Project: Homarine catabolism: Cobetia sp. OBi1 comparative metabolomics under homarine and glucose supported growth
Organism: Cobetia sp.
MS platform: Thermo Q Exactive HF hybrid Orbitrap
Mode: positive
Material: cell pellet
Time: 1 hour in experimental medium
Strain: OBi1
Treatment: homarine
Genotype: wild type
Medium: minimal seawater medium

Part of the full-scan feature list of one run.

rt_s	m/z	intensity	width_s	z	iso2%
788	361.208	7.9e3	10	-	-
788	399.891	7.6e3	57	-	-
789	589.045	7.6e4	11	1	-
789	405.009	5.5e4	11	-	-
789	611.027	4.1e4	11	1	-
789	291.130	9.8e3	10	-	-
789	82.014	8.1e3	45	-	-
789	60.067	7.9e3	9	-	-
789	605.017	7.5e3	5	-	-
789	252.046	7.4e3	31	-	-
790	162.009	7.8e4	259	-	-
790	165.067	5.0e4	179	-	-
790	214.971	1.8e4	29	-	-
790	522.203	1.6e4	14	-	-
790	156.981	1.3e4	32	-	-
790	291.048	1.1e4	28	-	-
790	458.025	8.1e3	100	-	-
790	252.144	7.6e3	29	-	-
790	171.138	7.0e3	16	-	-
791	198.007	2.3e4	49	-	-
791	299.943	1.6e4	77	-	-
791	633.009	1.2e4	10	-	-
791	298.902	1.1e4	50	-	-
792	427.095	5.7e4	12	1	-
792	449.078	1.9e4	12	-	-
792	365.106	8.6e3	9	-	-
792	259.951	7.8e3	12	-	-
793	527.158	8.3e3	12	-	-
793	160.901	7.8e3	72	-	-
794	78.956	3.4e4	88	-	-
794	120.972	3.1e4	76	-	-
794	282.101	1.9e4	20	-	-
794	322.910	9.9e3	70	-	-
795	141.051	7.6e4	119	-	-
795	144.927	7.1e4	79	-	-
795	122.006	4.6e4	86	-	-
795	106.972	2.5e4	80	-	-
795	396.916	1.2e4	83	-	-
795	242.907	1.1e4	46	-	-
795	254.939	1.1e4	70	-	-
795	401.887	9.1e3	68	-	-
795	184.920	8.1e3	44	-	-
795	382.877	7.3e3	71	-	-
797	186.944	2.4e4	72	-	-
797	236.899	7.6e3	40	-	-
798	151.035	1.7e4	109	-	-
798	234.918	1.4e4	80	-	-
798	143.049	1.1e4	89	-	-
798	280.984	8.2e3	36	-	-
798	456.883	7.4e3	5	-	-
799	400.888	3.2e4	74	-	-
799	164.930	2.7e4	42	-	-
799	335.978	1.7e4	80	-	-
799	469.010	8.6e3	10	-	-
800	478.865	1.1e4	76	-	-
800	152.057	1.0e4	11	-	-
800	447.028	9.3e3	11	-	-
800	149.117	8.0e3	24	-	-
801	364.065	4.5e4	15	-	-
801	220.925	4.5e4	47	-	-
801	97.992	2.9e4	136	-	-
801	391.032	2.5e4	16	-	-
801	168.946	1.9e4	75	-	-
801	386.047	1.4e4	15	-	-
801	157.042	1.2e4	21	-	-
801	172.976	7.4e3	24	-	-
802	125.038	4.4e4	135	-	-
802	88.051	4.0e4	148	-	-
803	382.978	1.0e4	11	-	-
805	305.001	2.6e4	16	-	-
806	98.985	2.8e4	21	-	-
806	243.027	2.0e4	18	-	-
806	207.005	1.2e4	14	-	-
806	279.159	6.9e3	13	-	-
807	217.970	4.6e4	11	-	-
807	225.016	4.5e4	15	-	-
807	127.039	4.0e4	13	-	-
807	261.037	3.1e4	15	-	-
807	195.988	1.4e4	9	-	-
807	239.952	1.1e4	9	-	-
807	339.014	9.1e3	17	-	-
807	106.046	7.8e3	14	-	-
807	115.076	7.2e3	40	-	-
807	99.044	7.1e3	7	-	-
808	278.064	5.9e4	16	-	-
808	321.067	3.7e4	12	-	-
808	360.996	2.7e4	17	-	-
808	508.003	1.7e4	13	-	-
808	570.999	1.7e4	19	-	-
808	315.059	1.1e4	11	-	-
808	286.249	1.0e4	121	-	-
808	233.944	8.1e3	7	-	-
808	432.238	7.3e3	29	-	-
809	107.045	7.7e3	30	-	-
809	104.037	7.6e3	72	-	-
812	124.041	3.9e4	33	-	-
812	340.099	1.1e4	12	-	-
812	512.988	1.1e4	17	-	-
812	142.052	9.3e3	101	-	-
812	336.070	9.2e3	14	-	-
812	492.324	8.7e3	31	-	-
812	226.180	8.5e3	83	-	-
812	141.113	8.5e3	25	-	-
812	180.904	7.2e3	30	-	-
812	416.861	7.0e3	33	-	-
813	319.114	2.0e4	11	-	-
813	165.071	1.5e4	131	-	-
813	343.049	1.3e4	14	-	-
813	201.973	7.6e3	39	-	-
814	422.036	3.5e4	15	-	-
814	405.009	1.2e4	19	-	-
814	399.891	1.0e4	11	-	-
814	529.972	7.8e3	19	-	-
815	272.970	4.0e4	128	-	-
815	426.992	1.3e4	15	-	-
815	138.969	9.6e3	128	-	-
815	203.956	7.8e3	33	-	-
816	142.948	5.6e4	45	-	-
816	313.996	3.2e4	128	-	-
818	744.083	2.5e4	12	-	-
818	203.007	1.9e4	41	-	-
818	213.085	8.4e3	11	-	-
819	191.103	3.2e4	13	-	-
819	333.177	1.0e4	12	-	-
819	456.883	7.2e3	16	-	-
820	166.046	8.8e3	100	-	-
820	263.088	7.0e3	8	-	-
821	120.056	2.4e4	14	-	-
821	97.051	9.1e3	31	-	-
821	73.085	8.6e3	72	-	-
822	96.056	4.5e4	17	-	-
822	85.051	1.8e4	14	-	-
822	134.967	8.0e3	10	-	-
823	124.042	2.9e4	12	-	-
823	176.962	2.1e4	38	-	-
823	269.035	1.8e4	126	-	-
823	204.913	1.4e4	6	-	-
823	290.098	1.3e4	13	-	-
823	180.109	1.2e4	114	-	-
823	262.897	9.7e3	6	-	-
823	338.885	8.4e3	7	-	-
823	498.855	8.1e3	6	-	-
824	259.148	5.1e4	58	1	-
824	224.979	3.7e4	7	-	-
824	180.894	2.7e4	8	-	-
824	198.944	1.7e4	11	-	-
824	340.082	1.6e4	14	-	-
824	106.065	1.5e4	17	-	-
824	284.870	1.2e4	4	-	-
824	318.893	1.2e4	6	-	-
824	128.071	1.1e4	66	-	-
824	357.098	1.1e4	20	-	-
824	297.049	9.0e3	43	-	-
824	108.045	7.3e3	12	-	-
824	171.186	7.0e3	20	-	-
824	97.084	7.0e3	17	-	-
825	262.888	7.6e4	5	-	-
825	183.965	7.1e4	8	-	-
825	312.041	3.9e4	9	-	-
825	158.913	3.0e4	8	-	-
825	166.014	2.6e4	5	-	-
825	220.916	2.5e4	8	-	-
825	278.862	2.1e4	5	-	-
825	285.964	1.7e4	4	-	-
825	310.959	1.5e4	4	-	-
825	172.976	9.2e3	16	-	-
825	324.077	8.7e3	56	-	-
825	208.982	8.3e3	4	-	-
825	270.148	7.8e3	7	-	-
827	257.933	5.0e4	5	-	-
827	354.099	2.7e4	125	-	-
827	63.064	1.8e4	19	-	-
827	182.009	9.4e3	4	-	-
827	120.081	9.0e3	30	-	-
827	191.018	8.4e3	30	-	-
827	85.040	7.6e3	14	-	-
827	147.977	6.9e3	20	-	-
828	215.081	7.8e4	5	-	-
828	456.027	1.7e4	161	-	-
828	138.066	1.6e4	141	-	-
828	187.000	1.4e4	23	-	-
828	136.971	9.9e3	149	-	-
828	140.143	7.6e3	14	-	-
828	219.048	7.0e3	10	-	-
830	116.127	8.9e3	219	-	-
831	112.095	1.2e4	178	-	-
831	247.166	8.9e3	119	-	-
831	251.985	7.3e3	10	-	-
832	292.039	2.5e4	6	-	-
832	228.232	1.4e4	103	-	-
832	167.107	1.0e4	14	-	-
832	202.180	8.9e3	113	-	-
832	67.042	7.8e3	8	-	-
832	212.212	6.9e3	18	-	-
833	260.001	3.3e4	24	-	-
833	177.045	3.3e4	6	-	-
833	254.973	2.2e4	17	-	-
833	160.018	1.8e4	7	-	-
833	186.185	1.7e4	36	-	-
833	637.025	1.3e4	9	-	-
833	761.023	1.3e4	20	-	-
833	670.980	1.2e4	16	-	-
833	113.079	8.1e3	22	-	-
833	70.041	7.8e3	17	-	-
833	130.065	7.3e3	25	-	-
833	139.087	7.0e3	18	-	-
834	391.958	5.8e4	15	1	-
834	596.996	5.6e4	11	-	-
834	276.965	4.5e4	20	-	-
834	317.991	3.9e4	16	-	-
834	577.973	3.2e4	13	-	-
834	202.997	3.0e4	38	-	-
834	416.042	2.5e4	15	-	-
834	646.030	2.4e4	14	-	-
834	467.923	2.3e4	13	-	-
834	695.913	2.3e4	12	-	-
834	221.008	2.0e4	23	-	-
834	462.979	2.0e4	12	-	-
834	245.025	2.0e4	24	-	-
834	232.999	1.9e4	10	-	-
834	231.994	1.8e4	10	-	-
834	599.955	1.7e4	13	-	-
834	810.907	1.7e4	14	-	-
834	350.932	1.6e4	16	-	-
834	227.006	1.4e4	16	-	-
834	333.969	1.4e4	16	-	-
834	366.909	1.4e4	16	-	-
834	397.974	1.3e4	37	-	-
834	347.985	1.3e4	12	-	-
834	319.988	1.2e4	13	-	-
834	366.010	1.2e4	7	-	-
834	252.022	1.2e4	11	-	-
834	294.975	1.2e4	15	-	-
834	108.069	1.1e4	47	-	-
834	752.016	1.1e4	5	-	-
834	140.107	9.7e3	208	-	-
834	220.170	8.1e3	20	-	-
834	122.060	7.9e3	116	-	-
834	383.944	7.7e3	11	-	-
834	407.936	7.5e3	14	-	-
834	438.379	7.2e3	5	-	-
834	364.013	7.9e4	12	-	-
834	411.989	7.9e4	25	-	-
834	367.971	7.8e4	16	-	-
834	597.959	7.6e4	15	-	-
834	134.027	7.1e4	13	-	-
834	482.965	7.0e4	15	-	-
834	711.991	6.7e4	11	-	-
834	712.953	5.3e4	14	-	-
834	116.001	5.1e4	12	-	-
834	301.048	4.2e4	16	-	-
834	179.010	3.3e4	13	-	-
834	650.501	3.2e4	14	1	-
834	826.986	3.0e4	9	-	-
834	482.001	2.6e4	8	-	-
834	690.971	2.5e4	12	-	-
834	246.021	2.3e4	23	-	-
834	827.947	2.1e4	12	-	-
834	531.036	2.1e4	15	-	-
834	535.506	1.9e4	9	1	-
834	823.491	1.9e4	11	1	-
834	252.013	1.9e4	13	-	-
834	161.059	1.8e4	13	-	-
834	93.045	1.6e4	33	-	-
834	880.487	1.6e4	11	1	-
834	481.904	1.4e4	13	-	-
834	367.007	1.4e4	12	-	-
834	292.942	1.2e4	20	-	-
834	288.290	1.0e4	115	-	-
834	829.942	9.7e3	14	-	-
835	134.025	6.8e4	13	-	-
835	765.495	6.4e4	12	1	25
835	413.988	3.3e4	31	-	-
835	580.919	2.6e4	14	1	42
835	250.941	1.6e4	95	-	-
835	114.559	1.4e4	23	-	-
835	211.005	1.3e4	27	-	-
835	697.910	1.2e4	13	-	-
835	133.427	1.0e4	11	-	-
835	114.055	9.7e3	74	-	-
835	139.979	9.4e3	21	-	-
835	188.128	8.9e3	124	-	-
835	132.630	8.8e3	10	-	-
835	247.010	8.3e3	10	-	-
835	536.165	8.3e3	205	-	-
836	124.039	2.3e4	23	-	-
836	765.995	1.3e4	14	-	-
836	134.034	1.2e4	12	-	-
836	149.117	9.6e3	80	-	-
836	171.138	8.2e3	18	-	-
836	224.100	7.4e3	12	-	-
836	123.100	6.9e3	9	-	-
837	153.957	2.1e4	19	-	-
837	61.061	1.8e4	17	-	-
837	714.950	1.3e4	15	-	-
837	276.053	1.2e4	15	-	-
837	576.977	9.4e3	11	-	-
837	158.118	9.0e3	32	-	-
837	156.138	8.9e3	172	-	-
837	369.967	8.5e3	20	-	-
837	141.066	7.5e3	11	-	-
838	292.048	1.4e4	19	-	-
838	140.126	1.2e4	153	-	-
838	290.962	9.2e3	25	-	-
839	355.934	4.6e4	32	-	-
839	186.054	3.7e4	17	-	-
839	235.950	2.4e4	16	-	-
839	223.977	1.8e4	54	-	-
839	210.058	1.6e4	31	-	-
839	393.955	1.4e4	17	-	-
839	484.961	1.3e4	14	-	-
839	275.278	1.1e4	110	-	-
839	131.162	8.6e3	117	-	-
839	708.497	8.1e3	15	-	-
839	407.042	8.0e3	10	-	-
839	137.071	7.7e3	8	-	-
839	129.139	7.7e3	22	-	-
839	218.975	7.2e3	14	-	-
840	161.092	4.1e4	4	-	-
840	711.127	2.3e4	10	-	-
840	119.061	1.1e4	18	-	-
840	325.999	1.0e4	26	-	-
840	61.042	9.2e3	22	-	-
840	256.264	9.0e3	88	-	-
840	133.063	8.5e3	41	-	-
840	243.207	8.2e3	9	-	-
840	279.019	8.2e3	23	-	-
840	193.134	7.2e3	83	-	-
840	263.081	7.1e3	23	-	-
841	164.007	4.4e4	173	-	-
841	613.159	3.9e4	16	1	-
841	404.026	2.3e4	18	-	-
841	262.034	1.9e4	23	-	-
841	339.345	1.6e4	29	-	-
841	370.963	1.4e4	28	-	-
841	440.993	1.4e4	25	-	-
841	323.057	1.3e4	24	-	-
841	268.951	1.3e4	18	-	-
841	108.058	9.9e3	12	-	-
841	278.961	9.3e3	15	-	-
841	174.113	8.9e3	190	-	-
841	102.034	8.5e3	12	-	-
841	170.027	7.5e3	51	-	-
842	431.014	1.0e4	95	-	-
842	95.044	7.7e3	13	-	-
842	85.040	7.4e3	13	-	-
843	88.087	7.6e3	16	-	-
844	164.107	8.1e3	21	-	-
845	104.037	7.6e3	26	-	-
848	150.091	1.0e4	81	-	-
848	767.970	7.5e3	9	-	-
848	680.481	7.1e3	13	-	-
849	191.018	7.1e3	27	-	-
850	456.027	1.5e4	23	-	-
851	111.081	8.6e3	318	-	-
852	392.288	9.0e3	70	-	-
852	670.980	8.9e3	5	-	-
852	432.238	7.8e3	66	-	-
853	215.081	6.9e4	14	-	-
853	240.142	7.8e3	13	-	-
854	248.077	4.0e4	11	-	-
854	746.099	1.8e4	16	-	-
855	372.926	1.4e4	9	-	-
855	470.881	1.3e4	6	-	-
855	487.920	1.2e4	6	-	-
855	602.914	1.1e4	8	-	-
855	717.908	8.3e3	7	-	-
856	306.004	1.9e4	10	-	-
856	420.997	1.0e4	6	-	-
856	535.991	8.3e3	4	-	-
856	445.948	7.8e3	4	-	-
856	141.113	7.4e3	99	-	-
857	257.933	4.3e4	16	-	-
857	182.009	8.3e3	21	-	-
857	273.906	8.1e3	11	-	-
858	191.010	1.7e4	14	-	-
858	492.324	7.8e3	33	-	-
858	401.869	7.7e3	11	-	-
859	312.041	3.2e4	23	-	-
859	176.962	2.3e4	29	-	-
859	220.916	2.2e4	26	-	-
859	285.964	1.5e4	19	-	-
859	93.045	1.4e4	14	-	-
859	382.837	1.2e4	17	-	-
859	279.159	7.3e3	55	-	-
859	240.906	7.2e3	10	-	-
860	310.959	2.3e4	13	-	-
860	278.862	1.9e4	21	-	-
860	353.998	1.8e4	12	-	-
860	322.946	1.2e4	14	-	-
860	84.045	9.4e3	17	-	-
860	377.882	7.8e3	9	-	-
860	264.884	7.7e3	12	-	-
862	262.888	7.3e4	18	-	-
862	166.015	2.7e4	26	-	-
862	375.980	1.3e4	11	-	-
862	270.148	7.1e3	28	-	-
863	297.057	7.6e4	13	1	15
863	256.030	2.5e4	12	-	-
863	315.067	1.2e4	13	-	-
